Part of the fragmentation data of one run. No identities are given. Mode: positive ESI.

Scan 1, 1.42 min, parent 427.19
strong (>30%): 427.1937
medium (5-30%): 64.0639
weak (<5%): 409.1821 397.1811 365.1912 277.1273 203.0526 125.1094 96.9615 64.0605

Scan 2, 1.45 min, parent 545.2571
strong (>30%): 545.2566
medium (5-30%): 413.2151 335.0944
weak (<5%): 336.0986 317.0852 275.0734

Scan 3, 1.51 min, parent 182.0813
strong (>30%): 182.0811 164.0705 154.0862 136.0757 126.0550 125.0598 108.0811
medium (5-30%): 126.0914 109.0650 81.0704

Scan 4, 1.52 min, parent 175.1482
strong (>30%): 175.1481 133.1012 119.0857
medium (5-30%): 147.1167 105.0702 95.0859 81.0703 69.0705
weak (<5%): 132.9583 91.0547

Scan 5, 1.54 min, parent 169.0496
strong (>30%): 169.0495 141.0546
medium (5-30%): 134.9197 126.0311 111.0443 109.0286 93.0338 81.0340
weak (<5%): 142.0578 61.0113

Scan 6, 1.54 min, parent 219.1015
strong (>30%): 219.1016 201.0910 189.0909 174.0675 159.0065 131.0856
medium (5-30%): 192.9621 159.0805 157.0645 141.0696

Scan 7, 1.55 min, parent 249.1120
strong (>30%): 249.1119 204.0781 189.0908 187.0752 159.0804 131.0856
medium (5-30%): 231.1016 171.0800 161.0960 129.0701

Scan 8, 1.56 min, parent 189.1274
strong (>30%): 189.1273 171.1167 156.0933
medium (5-30%): 174.1037 159.1167 147.1168 147.0805 145.1012 144.9470 119.0857

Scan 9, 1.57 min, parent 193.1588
strong (>30%): 83.0496 81.0704
medium (5-30%): 193.1588 175.1480 137.0960 135.1169 119.0857 109.1014 95.0859 55.0550

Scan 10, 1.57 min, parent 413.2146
strong (>30%): 413.2151
weak (<5%): 203.0528 173.2172 151.8692

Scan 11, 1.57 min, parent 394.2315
strong (>30%): 394.2311 266.1837
weak (<5%): 377.2061 376.2197 267.1870

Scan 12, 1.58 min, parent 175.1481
strong (>30%): 175.1481 133.1012 119.0857
medium (5-30%): 147.1168 107.0858 105.0702 95.0859 81.0704 69.0705
weak (<5%): 91.0546

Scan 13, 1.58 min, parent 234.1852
strong (>30%): 234.1851
medium (5-30%): 178.1227 160.1118 137.0962 136.1120 108.0811 96.0812 95.0859 83.0496 69.0704

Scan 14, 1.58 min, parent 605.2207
strong (>30%): 605.2203 444.1708 443.1667
medium (5-30%): 442.1592 435.1236 428.1402 427.1359 411.1419 318.0674 185.0420

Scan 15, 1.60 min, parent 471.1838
strong (>30%): 471.1780 234.0862
medium (5-30%): 441.1716 277.1035 259.0776 235.0907 203.0524 185.0416 113.0211 65.0503

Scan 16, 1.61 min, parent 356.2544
strong (>30%): 114.0915
medium (5-30%): 244.2018 227.1752 208.1331 131.1179 113.0600 96.0811 85.0652
weak (<5%): 190.1226 113.1076

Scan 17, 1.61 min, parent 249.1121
strong (>30%): 249.1118 204.0781 189.0909 187.0752 159.0803 131.0857
medium (5-30%): 231.1013 171.0799 161.0961 129.0697

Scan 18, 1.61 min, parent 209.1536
strong (>30%): 203.9382 163.1481 149.0595 121.1013 109.1013 107.0858 93.0703 81.0704
medium (5-30%): 95.0858 55.0550

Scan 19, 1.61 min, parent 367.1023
strong (>30%): 223.0600 155.0703 123.0441
medium (5-30%): 183.0650 167.0704 161.0593 99.0443 95.0493 69.0342 55.0185

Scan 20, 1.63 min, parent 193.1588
strong (>30%): 83.0496 81.0704
medium (5-30%): 193.1586 175.1479 137.0961 135.1167 133.1012 109.1014 69.0704 55.0549

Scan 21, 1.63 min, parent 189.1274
strong (>30%): 189.1273 171.1167 156.0932
medium (5-30%): 174.1038 159.1167 147.1167 147.0803 145.1011 119.0857 105.0700

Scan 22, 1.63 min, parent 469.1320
strong (>30%): 469.1311 317.0841
medium (5-30%): 337.0895 318.0884 229.0683 185.0424 175.0366
weak (<5%): 437.1048 275.0727

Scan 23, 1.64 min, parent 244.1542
strong (>30%): 114.0916 113.0600 85.0653
medium (5-30%): 132.1020
weak (<5%): 166.9952 115.0950 86.0687

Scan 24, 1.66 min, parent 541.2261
strong (>30%): 541.2253
medium (5-30%): 409.1828
weak (<5%): 526.2010 499.5056 410.1854 409.2377 317.0858

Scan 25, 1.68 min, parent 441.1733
strong (>30%): 441.1724 279.1198
medium (5-30%): 63.8987
weak (<5%): 280.1236 279.0684 263.0361 261.0575 251.0361 234.9896 174.9688

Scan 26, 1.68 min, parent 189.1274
strong (>30%): 189.1273 171.1167 156.0933
medium (5-30%): 174.1037 159.1167 147.1167 147.0804 145.1012 119.0857 105.0701

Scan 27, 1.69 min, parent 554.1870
strong (>30%): 186.0760
medium (5-30%): 207.0651 175.0389 151.0389 123.0442
weak (<5%): 228.0866 187.0797 168.0654 150.0550 133.0284

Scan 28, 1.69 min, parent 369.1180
strong (>30%): 207.0651 175.0389
medium (5-30%): 189.1276 176.0418 147.0440 119.0493 109.0288 85.0288 81.0340 69.0341

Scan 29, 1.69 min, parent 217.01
strong (>30%): 157.0109
medium (5-30%): 158.9964 139.0004 107.0859 98.9756 61.0113
weak (<5%): 177.0071 121.1011 116.9863 95.0861

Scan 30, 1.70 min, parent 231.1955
strong (>30%): 177.1637 121.1013 109.1014 107.0858 95.0859 81.0704
medium (5-30%): 135.1169 93.0703 83.0860 69.0704

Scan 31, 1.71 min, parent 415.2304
strong (>30%): 415.2300
medium (5-30%): 89.0601
weak (<5%): 203.0526 133.0859 87.0445

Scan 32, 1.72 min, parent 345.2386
strong (>30%): 228.1592 114.0916
medium (5-30%): 327.2279 245.1859 227.1752 190.0862 156.1384 137.0597 132.1019 64.0919

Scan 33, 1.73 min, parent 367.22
strong (>30%): 367.2199
medium (5-30%): 261.0759 257.0804 249.0758 247.0601 245.0807 244.0725 233.0802 207.0650 199.0754

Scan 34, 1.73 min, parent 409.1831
strong (>30%): 409.1867
weak (<5%): 247.1322 247.0943 224.0563 207.0155 63.0817

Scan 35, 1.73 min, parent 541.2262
strong (>30%): 541.2253
medium (5-30%): 409.1828
weak (<5%): 410.1860 317.0841 247.1312 175.0370 64.9372 64.9335

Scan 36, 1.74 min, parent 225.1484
strong (>30%): 149.0960 121.1013
medium (5-30%): 189.1271 165.1272 165.0064 161.1323 137.0960 109.1014 71.0497 69.0340

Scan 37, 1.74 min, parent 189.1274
strong (>30%): 189.1272
medium (5-30%): 174.1036 171.1167 161.1324 156.0935 147.1166 147.0805 133.1011 119.0856 105.0701

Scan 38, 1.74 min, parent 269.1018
strong (>30%): 223.0960 219.0647 193.0857 191.0699 173.0595 163.0753 161.0596 145.0646 131.0490 117.0700

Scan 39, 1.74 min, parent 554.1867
strong (>30%): 186.0759
medium (5-30%): 207.0649 175.0389 151.0389 123.0441
weak (<5%): 228.0865 187.0791 150.0548 133.0281

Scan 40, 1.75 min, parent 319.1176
strong (>30%): 177.0546 151.0390 149.0596
medium (5-30%): 273.1127 241.0861 213.0913 137.0602
weak (<5%): 269.0805 181.0653 178.0581

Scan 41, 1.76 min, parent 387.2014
strong (>30%): 189.1271 149.0959 99.0445 85.0288
medium (5-30%): 387.1986 137.0960 121.1014 109.1013 97.0289 69.0341

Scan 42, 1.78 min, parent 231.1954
strong (>30%): 177.1637 121.1013 109.1014 107.0858 95.0858 83.0860 81.0703
medium (5-30%): 135.1168 93.0701 69.0705

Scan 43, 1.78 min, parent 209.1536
strong (>30%): 191.1430 163.1481 151.1117 149.1324 135.1168 133.1012 121.1013 107.0858 95.0859 83.0496

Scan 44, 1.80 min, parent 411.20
strong (>30%): 411.1950
medium (5-30%): 249.1090 64.0863
weak (<5%): 363.1374 309.1278 286.0978 267.1188 203.0528 155.0581 64.0901

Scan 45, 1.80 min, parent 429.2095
strong (>30%): 429.2094 267.1564
medium (5-30%): 268.1603 185.0420
weak (<5%): 70.0654 65.0512

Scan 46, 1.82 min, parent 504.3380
strong (>30%): 89.0602
medium (5-30%): 133.0858
weak (<5%): 314.7056 87.0444

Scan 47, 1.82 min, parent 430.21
strong (>30%): 430.2131 268.1599 267.1562
medium (5-30%): 400.2009 399.1989 185.0423
weak (<5%): 269.1695 191.1429 65.8901

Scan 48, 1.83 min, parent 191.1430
strong (>30%): 191.1429
medium (5-30%): 173.1324 149.1321 145.1011 135.0804 133.1011 131.0854 121.1012 119.0857 107.0857

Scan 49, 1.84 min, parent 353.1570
strong (>30%): 353.1567
medium (5-30%): 203.0524
weak (<5%): 191.1043 185.0426 173.0929

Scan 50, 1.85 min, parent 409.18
strong (>30%): 409.1829
weak (<5%): 285.0958 247.1311 229.1197 215.0961

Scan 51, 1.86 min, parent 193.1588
strong (>30%): 193.1588 175.1482 135.1169 133.1013 119.0858 95.0860
medium (5-30%): 109.1015 109.0651 107.0859 81.0704

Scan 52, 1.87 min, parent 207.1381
strong (>30%): 161.1325
medium (5-30%): 207.1381 189.1274 175.0390 147.0441 133.1013 119.0857 119.0494 107.0858 105.0702

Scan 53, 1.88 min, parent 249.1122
strong (>30%): 249.1119 204.0778 189.0909 187.0753 159.0804 131.0856
medium (5-30%): 231.1013 161.0961 157.0648 129.0699

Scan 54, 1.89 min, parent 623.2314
strong (>30%): 234.0861 203.0524
medium (5-30%): 623.2320 413.1566 235.0913 233.0781 232.0701 211.0963 201.0369 185.0421

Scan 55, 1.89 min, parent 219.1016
strong (>30%): 219.1013 201.0910 189.0910 174.0675 159.0066 131.0855
medium (5-30%): 192.9625 159.0803 157.0647 157.0108

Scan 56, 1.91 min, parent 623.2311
strong (>30%): 234.0861 203.0525
medium (5-30%): 623.2278 413.1565 235.0907 233.0768 232.0702 211.0956 185.0419 113.0210

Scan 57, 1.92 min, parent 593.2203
strong (>30%): 234.0861 203.0524
medium (5-30%): 593.2211 383.1458 235.0929 211.0960 201.0366 185.0423 113.0212 95.0107

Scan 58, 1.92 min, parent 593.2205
strong (>30%): 235.0910 234.0860 203.0524
medium (5-30%): 593.2192 384.1499 383.1465 219.0627 201.0367 185.0420 113.0210

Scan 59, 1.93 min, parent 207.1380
strong (>30%): 207.1377 123.1169 85.0288
medium (5-30%): 189.1272 175.0389 149.0959 147.1167 147.0439 119.0493 109.1013

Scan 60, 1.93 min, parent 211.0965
strong (>30%): 179.0702
medium (5-30%): 193.0860 165.0909 151.0754 137.0597 133.0648 123.0442 105.0703 86.0968 70.0656

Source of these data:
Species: Euphorbiaceae
Instrument: Q-Exactive Plus
Preparation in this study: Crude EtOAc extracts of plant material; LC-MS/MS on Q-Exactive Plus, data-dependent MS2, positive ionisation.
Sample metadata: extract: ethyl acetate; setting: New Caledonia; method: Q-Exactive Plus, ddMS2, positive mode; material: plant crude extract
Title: New Caledonian Euphorbiaceae part2
Repository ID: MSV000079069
